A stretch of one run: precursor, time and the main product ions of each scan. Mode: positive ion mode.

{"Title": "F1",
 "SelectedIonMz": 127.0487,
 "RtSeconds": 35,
 "x": [84.0436, 84.9583, 85.0724, 105.0043, 110.0177, 127.0461],
 "ab": [9, 100, 8, 6, 5, 41]}

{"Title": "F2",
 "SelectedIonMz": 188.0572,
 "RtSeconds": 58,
 "x": [97.9648, 102.9696, 114.9676, 119.9735, 159.0016, 159.9671, 175.1211, 181.9535, 188.0612],
 "ab": [70, 32, 26, 38, 25, 43, 39, 100, 80]}

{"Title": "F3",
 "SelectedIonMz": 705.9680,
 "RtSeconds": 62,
 "x": [246.9187, 256.9203, 338.0182, 369.0793, 390.8665, 391.9771, 435.9839, 472.2953, 487.0612, 526.4642, 544.0605, 548.7089, 557.8499, 578.0196, 581.9614, 598.2374, 602.0234, 603.0435, 610.9006, 620.7261, 622.0372, 643.9684, 644.0114, 685.9572, 704.0118],
 "ab": [6, 7, 7, 6, 12, 6, 5, 7, 8, 6, 8, 8, 5, 7, 7, 9, 11, 5, 10, 6, 11, 8, 100, 11, 5]}

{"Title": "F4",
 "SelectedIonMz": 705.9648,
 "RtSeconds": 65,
 "x": [211.0490, 238.9884, 273.9151, 274.9345, 311.9343, 316.0028, 329.9492, 393.9790, 414.6920, 434.8488, 459.9856, 484.0527, 514.3970, 525.8445, 555.2326, 556.0070, 563.1598, 571.7313, 579.9457, 582.0176, 601.9810, 602.0192, 609.9885, 615.3359, 622.0171, 644.0094, 645.0298, 646.0118],
 "ab": [12, 9, 7, 6, 6, 6, 4, 8, 6, 6, 5, 7, 8, 9, 6, 6, 8, 9, 7, 8, 7, 14, 5, 8, 6, 100, 10, 5]}

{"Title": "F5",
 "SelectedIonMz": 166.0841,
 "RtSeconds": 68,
 "x": [84.9597, 88.9496, 102.9651, 118.9402, 119.0684, 120.0799, 121.0846, 122.0927, 125.9827, 128.9321, 130.9579, 131.0318, 136.9490, 143.9970, 146.9371, 149.0430, 150.0612, 166.0853],
 "ab": [10, 4, 5, 12, 6, 100, 4, 8, 5, 9, 6, 6, 6, 9, 5, 6, 6, 59]}

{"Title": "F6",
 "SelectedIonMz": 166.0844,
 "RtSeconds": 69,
 "x": [84.9209, 84.9533, 90.9458, 100.9309, 103.0516, 107.0462, 120.0793, 124.0891, 131.0502, 132.0467, 136.9526, 139.9830, 143.9616, 149.0564, 152.9631, 166.0847],
 "ab": [6, 8, 9, 11, 19, 9, 100, 12, 8, 4, 5, 7, 5, 6, 5, 52]}

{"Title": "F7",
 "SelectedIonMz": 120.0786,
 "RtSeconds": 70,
 "x": [78.9809, 93.0674, 96.9939, 120.0788],
 "ab": [15, 6, 11, 100]}

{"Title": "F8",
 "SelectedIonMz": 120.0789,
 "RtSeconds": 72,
 "x": [78.9826, 84.9591, 96.9897, 118.0828, 120.0788],
 "ab": [5, 11, 8, 6, 100]}

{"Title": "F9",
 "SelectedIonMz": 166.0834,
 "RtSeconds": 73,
 "x": [84.9592, 103.0555, 107.0454, 120.0791, 121.0810, 124.0765, 149.0520],
 "ab": [16, 2, 3, 100, 8, 4, 3]}

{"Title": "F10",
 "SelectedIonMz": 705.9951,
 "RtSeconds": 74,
 "x": [84.9574, 210.9220, 307.9346, 317.2807, 333.9839, 354.1135, 356.2227, 364.8256, 364.9229, 452.7573, 463.8020, 557.1224, 563.9114, 573.9749, 601.9290, 602.0095, 608.9736, 621.1359, 622.0150, 634.3278, 644.0089, 645.0126, 685.9770, 689.0095, 689.9608, 693.7992, 705.9980],
 "ab": [5, 6, 4, 5, 6, 6, 4, 7, 8, 6, 6, 7, 4, 6, 5, 6, 4, 7, 5, 10, 100, 21, 6, 5, 4, 8, 17]}

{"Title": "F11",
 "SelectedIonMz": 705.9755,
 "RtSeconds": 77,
 "x": [167.9376, 224.9245, 311.9474, 421.2263, 445.0021, 451.7622, 518.0017, 535.9747, 547.7424, 552.5880, 571.2678, 593.9665, 603.1228, 622.0442, 635.7593, 644.0082, 645.0222, 645.9561, 685.9686, 705.9706],
 "ab": [6, 6, 13, 5, 8, 8, 8, 5, 7, 5, 6, 8, 5, 10, 10, 100, 36, 5, 7, 22]}

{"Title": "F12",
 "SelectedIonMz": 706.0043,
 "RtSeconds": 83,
 "x": [89.0701, 125.0290, 176.8960, 245.9368, 262.9781, 306.9460, 351.9533, 352.0168, 370.9311, 435.9786, 478.9918, 489.0425, 491.9359, 517.9683, 518.7481, 602.0238, 604.0493, 622.0287, 625.2545, 638.8087, 644.0130, 645.0133, 685.9982],
 "ab": [5, 6, 5, 5, 4, 4, 4, 5, 3, 4, 3, 3, 4, 4, 6, 13, 7, 8, 6, 4, 100, 19, 7]}

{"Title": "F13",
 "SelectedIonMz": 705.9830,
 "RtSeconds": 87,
 "x": [229.9641, 231.9735, 307.8235, 381.0028, 391.9909, 393.8166, 395.9648, 412.9563, 427.9548, 441.3191, 517.9994, 519.8113, 547.8796, 562.8406, 586.7617, 599.9328, 602.0126, 602.0603, 603.0235, 603.7932, 638.8488, 644.0060, 645.0355, 648.0149, 663.6191, 685.9781, 703.9786, 705.9751],
 "ab": [8, 8, 5, 10, 5, 6, 5, 7, 6, 5, 5, 12, 5, 5, 6, 5, 14, 6, 13, 5, 6, 100, 8, 6, 13, 5, 5, 25]}

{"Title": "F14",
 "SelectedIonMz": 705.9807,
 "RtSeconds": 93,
 "x": [84.9084, 86.0959, 128.9933, 227.9790, 314.1853, 334.9124, 343.8181, 352.9419, 385.2309, 401.8963, 472.9857, 497.1740, 527.7625, 573.9610, 582.0023, 601.5803, 602.0259, 603.0247, 626.8926, 628.9323, 643.9446, 644.0107, 645.0223, 650.5203, 677.9841, 685.9891, 686.9706, 705.9839],
 "ab": [6, 8, 6, 6, 6, 6, 6, 5, 8, 5, 5, 6, 7, 6, 9, 6, 19, 12, 5, 7, 15, 100, 16, 6, 7, 15, 7, 39]}

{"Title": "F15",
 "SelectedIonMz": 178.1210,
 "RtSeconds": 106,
 "x": [84.9615, 95.0829, 119.0462, 126.9960, 130.9993, 148.9988, 158.9573, 159.9443, 178.1224],
 "ab": [7, 13, 15, 12, 29, 8, 5, 8, 100]}

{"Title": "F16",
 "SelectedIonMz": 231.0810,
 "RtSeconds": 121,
 "x": [152.9551, 156.0721, 205.0439, 215.0829, 231.0796],
 "ab": [5, 7, 9, 7, 100]}

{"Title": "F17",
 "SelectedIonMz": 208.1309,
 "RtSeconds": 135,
 "x": [84.0840, 99.0396, 120.0478, 130.0971, 137.0709, 150.0639, 163.0983, 174.9785, 178.0824, 184.9383, 184.9682, 200.1409, 208.1302],
 "ab": [4, 4, 5, 4, 3, 4, 4, 4, 5, 3, 3, 4, 100]}

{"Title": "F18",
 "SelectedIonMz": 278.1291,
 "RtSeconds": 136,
 "x": [95.0824, 111.0790, 178.9807, 183.9347, 189.0509, 200.0646, 204.9832, 207.8454, 216.0623, 233.1261, 236.1399, 250.0814, 251.0820, 259.1137, 260.1101, 278.1273],
 "ab": [11, 13, 6, 6, 7, 9, 11, 10, 9, 7, 6, 6, 11, 100, 12, 31]}

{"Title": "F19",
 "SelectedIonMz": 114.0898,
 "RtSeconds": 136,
 "x": [90.9462, 100.9436, 108.9573, 114.0895],
 "ab": [14, 3, 3, 100]}

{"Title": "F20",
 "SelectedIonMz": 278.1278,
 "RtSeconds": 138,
 "x": [109.0980, 124.0706, 161.0596, 165.9021, 185.0487, 187.1236, 190.1474, 191.1274, 192.1378, 201.0455, 207.0510, 231.1164, 233.1831, 237.0665, 239.9531, 259.1119, 259.3229, 261.1195, 278.1300],
 "ab": [6, 9, 10, 8, 8, 9, 8, 9, 8, 7, 7, 9, 6, 7, 9, 100, 5, 5, 51]}

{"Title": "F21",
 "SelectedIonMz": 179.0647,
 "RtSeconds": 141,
 "x": [92.0495, 116.0137, 119.0499, 120.0541, 137.0938, 147.9874, 152.0179, 160.0751, 164.0682, 179.0665],
 "ab": [29, 23, 79, 24, 23, 20, 32, 21, 15, 100]}

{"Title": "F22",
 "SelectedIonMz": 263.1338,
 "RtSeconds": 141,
 "x": [95.0841, 132.9655, 187.0189, 190.0672, 203.0335, 205.0437, 218.0995, 244.1245, 261.0959, 261.1292, 261.2103, 263.1345],
 "ab": [1, 1, 2, 1, 1, 2, 1, 2, 2, 100, 1, 32]}

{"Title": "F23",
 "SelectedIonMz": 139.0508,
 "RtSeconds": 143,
 "x": [100.9881, 113.0349, 117.0379, 126.0441, 126.9698, 129.0321, 130.9987, 135.0461, 139.0507],
 "ab": [3, 8, 10, 38, 4, 3, 3, 4, 100]}

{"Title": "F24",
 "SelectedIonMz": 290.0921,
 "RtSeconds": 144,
 "x": [116.0088, 132.8836, 171.0569, 174.0734, 177.0438, 203.0550, 217.0330, 225.0640, 231.0821, 232.0808, 233.0606, 235.1255, 247.0880, 256.0664, 258.7942, 273.0059, 288.1216, 290.0902],
 "ab": [14, 10, 14, 12, 27, 10, 10, 13, 44, 8, 11, 12, 14, 8, 17, 10, 18, 100]}

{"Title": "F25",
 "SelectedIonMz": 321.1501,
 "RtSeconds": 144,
 "x": [81.0690, 87.0438, 105.9338, 140.0267, 141.0704, 163.0370, 189.0466, 213.9984, 216.0886, 224.1304, 227.1167, 233.0691, 235.0970, 241.1013, 248.0222, 259.1410, 263.9510, 277.0457, 277.0915, 287.2322, 290.9667, 295.1006, 303.0766, 303.1393, 304.1437, 312.9197, 319.1367, 321.1511],
 "ab": [1, 1, 1, 1, 1, 1, 1, 1, 1, 1, 1, 1, 1, 1, 1, 1, 1, 1, 2, 1, 1, 1, 1, 37, 5, 1, 3, 100]}

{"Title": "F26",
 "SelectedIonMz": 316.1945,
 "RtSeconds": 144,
 "x": [81.0679, 87.0425, 88.0434, 103.0398, 117.0496, 121.0609, 131.0657, 133.0966, 134.0543, 150.0584, 156.1437, 169.0626, 172.9429, 175.0944, 176.0877, 177.1104, 188.0685, 207.0521, 219.1191, 242.0793, 245.1275, 247.0535, 253.0326, 263.1456, 264.1508, 281.1613, 295.9184, 299.0658],
 "ab": [4, 100, 5, 6, 6, 4, 8, 4, 6, 3, 6, 4, 6, 47, 4, 4, 4, 3, 10, 4, 4, 4, 6, 49, 7, 6, 4, 5]}

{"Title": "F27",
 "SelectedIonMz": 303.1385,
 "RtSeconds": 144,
 "x": [103.0567, 128.0678, 131.0034, 131.0901, 138.0897, 139.0499, 142.0713, 169.1003, 203.0823, 203.1304, 204.0922, 213.0208, 213.0382, 215.9547, 216.0770, 229.0402, 231.9669, 237.0767, 239.1450, 242.0797, 255.1684, 256.1300, 257.1779, 258.8854, 279.0040, 283.1647, 301.2027, 303.1391],
 "ab": [8, 9, 9, 12, 8, 12, 7, 9, 8, 8, 9, 7, 7, 11, 9, 7, 13, 13, 10, 7, 7, 7, 8, 8, 10, 8, 8, 100]}

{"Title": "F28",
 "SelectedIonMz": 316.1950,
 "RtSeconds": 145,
 "x": [86.0960, 87.0424, 88.0452, 89.0567, 126.0421, 131.0679, 133.0848, 134.0560, 150.0621, 175.0942, 176.0946, 201.1050, 220.9026, 225.0720, 241.1526, 245.1361, 253.0844, 259.1056, 263.1042, 263.1483, 264.1564, 270.1028, 274.9947, 278.1110, 281.1604, 289.2348, 297.1091, 316.1926],
 "ab": [5, 100, 8, 4, 4, 23, 20, 6, 6, 64, 9, 6, 4, 5, 7, 9, 4, 6, 5, 77, 6, 4, 5, 5, 10, 7, 5, 9]}

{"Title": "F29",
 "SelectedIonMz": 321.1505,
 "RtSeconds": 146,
 "x": [118.0592, 123.1186, 182.0813, 217.1129, 251.8900, 281.0783, 296.9652, 301.1855, 303.1400, 304.1384, 305.1434, 317.0013, 319.0541, 319.1314, 321.1505],
 "ab": [1, 1, 1, 1, 1, 1, 1, 1, 40, 4, 1, 1, 1, 3, 100]}

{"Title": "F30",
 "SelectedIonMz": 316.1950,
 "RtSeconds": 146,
 "x": [86.0594, 87.0423, 88.0438, 117.0900, 128.9845, 131.0679, 133.0853, 146.0634, 150.0439, 158.0905, 168.0739, 175.0941, 184.9884, 189.0524, 190.0424, 218.0243, 219.0938, 223.9548, 241.9584, 245.1302, 263.1475, 264.1505, 271.9610, 281.1801, 293.1665, 314.1196, 314.1685, 316.1970],
 "ab": [5, 100, 6, 6, 4, 13, 6, 7, 8, 8, 5, 61, 5, 7, 4, 8, 7, 4, 5, 8, 66, 4, 6, 6, 5, 4, 6, 5]}

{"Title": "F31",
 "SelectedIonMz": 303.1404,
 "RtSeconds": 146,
 "x": [83.0465, 127.0089, 132.9552, 136.9536, 138.1272, 167.1090, 191.0549, 210.0787, 217.1061, 223.0881, 227.0232, 228.9767, 245.0921, 266.1371, 275.1051, 301.1194, 303.1418],
 "ab": [6, 6, 5, 6, 6, 7, 7, 8, 15, 8, 6, 9, 8, 8, 9, 9, 100]}

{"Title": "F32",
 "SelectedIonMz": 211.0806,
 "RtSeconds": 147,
 "x": [83.0587, 94.0226, 110.0579, 123.0635, 138.0296, 152.1124, 154.0590, 155.0660, 165.1295, 175.1471, 181.9270, 195.1229, 196.0568, 198.0818, 211.0807],
 "ab": [6, 8, 6, 6, 8, 7, 3, 3, 4, 4, 6, 7, 13, 5, 100]}

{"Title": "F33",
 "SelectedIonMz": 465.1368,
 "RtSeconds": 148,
 "x": [133.0836, 149.9437, 176.9317, 195.0615, 208.0595, 221.0827, 230.0720, 234.0744, 239.0874, 251.0821, 253.0857, 297.1011, 303.1395, 305.1610, 323.0439, 355.1673, 368.1249, 375.0918, 381.2624, 385.1585, 386.1061, 395.1292, 398.0855, 401.0331, 432.1690, 462.1985, 463.1744, 465.1351],
 "ab": [4, 4, 8, 8, 5, 4, 5, 5, 9, 6, 4, 6, 5, 4, 5, 5, 6, 6, 6, 6, 5, 7, 5, 4, 5, 4, 10, 100]}

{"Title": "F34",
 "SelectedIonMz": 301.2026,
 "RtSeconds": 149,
 "x": [89.0584, 133.0842, 134.0865, 151.0933, 177.1107, 195.1225, 221.1370, 239.1463, 283.1275, 283.1730, 284.1767, 285.1797],
 "ab": [22, 25, 2, 1, 13, 3, 2, 2, 2, 100, 13, 2]}

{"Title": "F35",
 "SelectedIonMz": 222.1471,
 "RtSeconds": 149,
 "x": [81.0312, 101.0572, 102.0494, 121.1039, 122.0943, 155.9706, 163.0365, 165.0828, 176.0654, 177.8590, 178.1103, 179.0883, 179.1268, 181.0672, 222.1462],
 "ab": [3, 18, 7, 4, 28, 6, 4, 4, 4, 5, 3, 3, 4, 4, 100]}

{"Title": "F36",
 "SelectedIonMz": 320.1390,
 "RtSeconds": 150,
 "x": [123.0295, 159.0669, 164.9834, 194.0562, 203.0468, 207.0038, 217.1009, 218.1090, 219.7782, 243.0003, 251.0870, 261.1315, 262.1122, 275.1071, 303.1400, 320.1390],
 "ab": [4, 4, 4, 5, 6, 4, 4, 4, 4, 3, 8, 26, 3, 26, 5, 100]}

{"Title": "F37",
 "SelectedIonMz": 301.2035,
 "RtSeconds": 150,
 "x": [89.0582, 133.0843, 134.0889, 177.1097, 195.1203, 221.1368, 239.1449, 283.1728, 284.1771, 285.1786],
 "ab": [26, 24, 1, 12, 2, 1, 2, 100, 11, 2]}

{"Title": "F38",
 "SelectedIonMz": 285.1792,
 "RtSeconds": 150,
 "x": [87.1014, 89.0582, 90.0612, 91.0640, 131.0489, 131.0694, 133.0575, 133.0845, 134.0882, 152.0976, 177.0716, 177.1108, 178.1139, 195.1218, 196.1243, 239.1461, 240.1482, 265.1560, 283.1733, 285.1800],
 "ab": [1, 100, 18, 2, 1, 2, 2, 53, 24, 2, 2, 23, 6, 9, 2, 5, 5, 1, 45, 8]}

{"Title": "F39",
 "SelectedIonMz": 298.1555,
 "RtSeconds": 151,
 "x": [87.0426, 89.0583, 103.0373, 103.0728, 107.0684, 131.0684, 133.0839, 147.0632, 163.0950, 175.0961, 177.1098, 191.0898, 195.1192, 239.1483, 251.1459, 279.1451, 283.1739, 284.1743],
 "ab": [4, 35, 19, 2, 1, 5, 27, 3, 2, 4, 13, 3, 4, 2, 4, 1, 100, 1]}

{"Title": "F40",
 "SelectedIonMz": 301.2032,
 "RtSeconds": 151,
 "x": [89.0585, 90.0599, 133.0839, 134.0890, 177.1097, 195.1202, 221.1335, 239.1485, 283.1735, 284.1773, 285.1788],
 "ab": [26, 1, 25, 2, 11, 2, 2, 2, 100, 10, 3]}

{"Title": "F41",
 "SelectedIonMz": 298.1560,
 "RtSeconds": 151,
 "x": [87.0428, 89.0585, 90.0619, 103.0371, 104.0399, 121.0471, 121.0834, 131.0693, 133.0842, 147.0631, 163.0946, 165.1126, 175.0956, 176.1012, 177.1095, 178.1121, 185.8479, 191.0893, 195.1230, 207.1219, 221.1326, 239.1422, 251.1469, 252.1542, 269.1578, 279.1378, 283.1740, 284.1707],
 "ab": [8, 54, 1, 39, 2, 2, 2, 6, 33, 5, 6, 3, 4, 1, 23, 1, 1, 2, 3, 3, 1, 3, 7, 1, 2, 3, 100, 2]}

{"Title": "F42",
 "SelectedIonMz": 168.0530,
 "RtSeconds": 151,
 "x": [84.9592, 89.0589, 92.0128, 113.0357, 117.0432, 133.0822, 137.0061, 139.0512, 143.9958, 145.0176, 148.0518, 149.0583, 150.9666, 151.0789, 151.0973, 163.0213, 168.0528],
 "ab": [6, 2, 4, 4, 4, 2, 3, 14, 3, 3, 12, 3, 3, 3, 3, 3, 100]}

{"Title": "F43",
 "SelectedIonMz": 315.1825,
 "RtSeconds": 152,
 "x": [77.0588, 87.0423, 89.0587, 90.0628, 103.0368, 103.0726, 131.0677, 133.0842, 147.0631, 163.0932, 165.1140, 175.0994, 177.1105, 178.1195, 191.0898, 195.1204, 207.1189, 209.1009, 235.1193, 251.1454, 252.1507, 253.1283, 269.1597, 279.1440, 297.1530, 298.1558, 299.1571, 315.1833],
 "ab": [2, 6, 13, 1, 29, 3, 7, 13, 5, 4, 2, 5, 9, 2, 8, 2, 2, 2, 3, 18, 4, 2, 2, 14, 100, 11, 3, 1]}

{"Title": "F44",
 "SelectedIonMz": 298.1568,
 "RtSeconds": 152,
 "x": [87.0445, 89.0579, 103.0372, 121.0830, 131.0683, 133.0845, 134.0941, 147.0630, 147.0971, 155.9841, 175.0961, 176.0978, 177.1114, 178.1148, 182.9362, 191.0876, 195.1204, 222.1396, 236.1184, 239.1523, 251.1465, 269.1620, 274.9054, 278.1484, 279.1497, 283.1349, 283.1731, 289.1664],
 "ab": [7, 80, 64, 5, 14, 52, 4, 11, 3, 3, 16, 3, 35, 3, 3, 4, 9, 3, 4, 3, 22, 5, 4, 2, 6, 3, 100, 3]}

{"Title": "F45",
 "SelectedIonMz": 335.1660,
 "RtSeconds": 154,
 "x": [124.0728, 137.0562, 143.0015, 151.0975, 175.9992, 177.0363, 178.0990, 212.0780, 228.0274, 233.1279, 252.1346, 255.1387, 256.1416, 257.0152, 257.1440, 261.1196, 265.0981, 271.1437, 275.1073, 276.1359, 280.8366, 280.9048, 303.1412, 304.1482, 309.1501, 317.1793, 333.1140, 335.1651],
 "ab": [5, 5, 5, 7, 5, 5, 6, 6, 6, 5, 4, 5, 5, 6, 5, 4, 6, 4, 5, 5, 4, 6, 41, 12, 4, 4, 47, 100]}

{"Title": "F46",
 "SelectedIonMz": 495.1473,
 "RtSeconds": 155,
 "x": [110.0606, 133.0880, 164.0737, 188.0761, 196.9944, 217.0950, 235.0770, 239.1248, 256.9777, 259.0780, 272.1287, 287.1495, 292.1013, 309.1259, 354.0677, 364.1506, 375.1987, 406.0970, 417.1959, 423.8359, 449.0624, 467.8024, 471.9058, 480.0935, 488.7537, 493.1685, 493.2221, 495.1455],
 "ab": [6, 9, 5, 9, 4, 5, 7, 5, 6, 6, 6, 4, 5, 5, 5, 5, 26, 5, 6, 7, 5, 5, 5, 6, 5, 7, 5, 100]}

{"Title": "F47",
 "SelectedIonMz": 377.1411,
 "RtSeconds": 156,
 "x": [124.0829, 148.8966, 152.0748, 156.9653, 171.0836, 185.9455, 213.0955, 227.0577, 227.9454, 230.0601, 232.0695, 235.1049, 239.8738, 245.9412, 248.0847, 267.0271, 275.1047, 293.0625, 295.0143, 299.1895, 310.1524, 321.1290, 333.1108, 356.9958, 361.1530, 374.0779, 375.2469, 377.1442],
 "ab": [3, 4, 5, 3, 6, 3, 4, 4, 4, 6, 4, 3, 5, 3, 5, 4, 18, 3, 5, 3, 6, 5, 6, 5, 5, 4, 3, 100]}

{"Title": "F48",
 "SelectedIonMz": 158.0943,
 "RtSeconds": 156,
 "x": [76.9270, 106.9874, 116.9935, 124.9630, 126.9596, 130.0586, 133.9746, 134.0431, 138.0625, 143.0718, 158.0930],
 "ab": [13, 7, 5, 5, 10, 9, 8, 7, 4, 47, 100]}

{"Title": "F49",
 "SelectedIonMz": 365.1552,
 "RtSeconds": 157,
 "x": [182.0786, 183.0759, 233.0633, 261.1303, 277.0922, 305.1508, 319.1266, 320.1363, 321.1248, 363.1608, 365.1547],
 "ab": [1, 2, 1, 2, 2, 3, 2, 1, 1, 100, 87]}

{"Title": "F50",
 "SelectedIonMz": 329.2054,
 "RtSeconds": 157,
 "x": [87.0426, 89.0582, 90.0621, 107.0682, 131.0684, 133.0838, 134.0878, 135.0934, 177.1104, 178.1127, 195.1209, 221.1359, 222.1413, 239.1472, 283.1719, 327.2004, 329.2034],
 "ab": [2, 100, 7, 2, 1, 91, 11, 1, 34, 6, 3, 8, 3, 7, 6, 87, 3]}

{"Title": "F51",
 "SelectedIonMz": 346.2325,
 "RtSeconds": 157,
 "x": [87.0420, 89.0582, 90.0614, 133.0843, 134.0862, 177.1097, 178.1130, 183.0762, 195.1214, 221.1360, 222.1409, 239.1481, 240.1503, 283.1744, 284.1776, 309.1895, 327.1996, 328.2032, 329.2053, 344.2261],
 "ab": [1, 48, 3, 46, 5, 18, 2, 4, 1, 5, 1, 4, 1, 4, 1, 1, 100, 33, 5, 6]}

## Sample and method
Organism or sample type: Homo sapiens
Acquired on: maXis
Study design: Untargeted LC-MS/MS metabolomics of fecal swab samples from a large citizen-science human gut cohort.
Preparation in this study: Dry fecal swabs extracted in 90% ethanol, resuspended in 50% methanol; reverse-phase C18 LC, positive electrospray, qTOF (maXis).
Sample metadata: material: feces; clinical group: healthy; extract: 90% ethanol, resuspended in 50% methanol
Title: AmericanGut3K dataset
Accession: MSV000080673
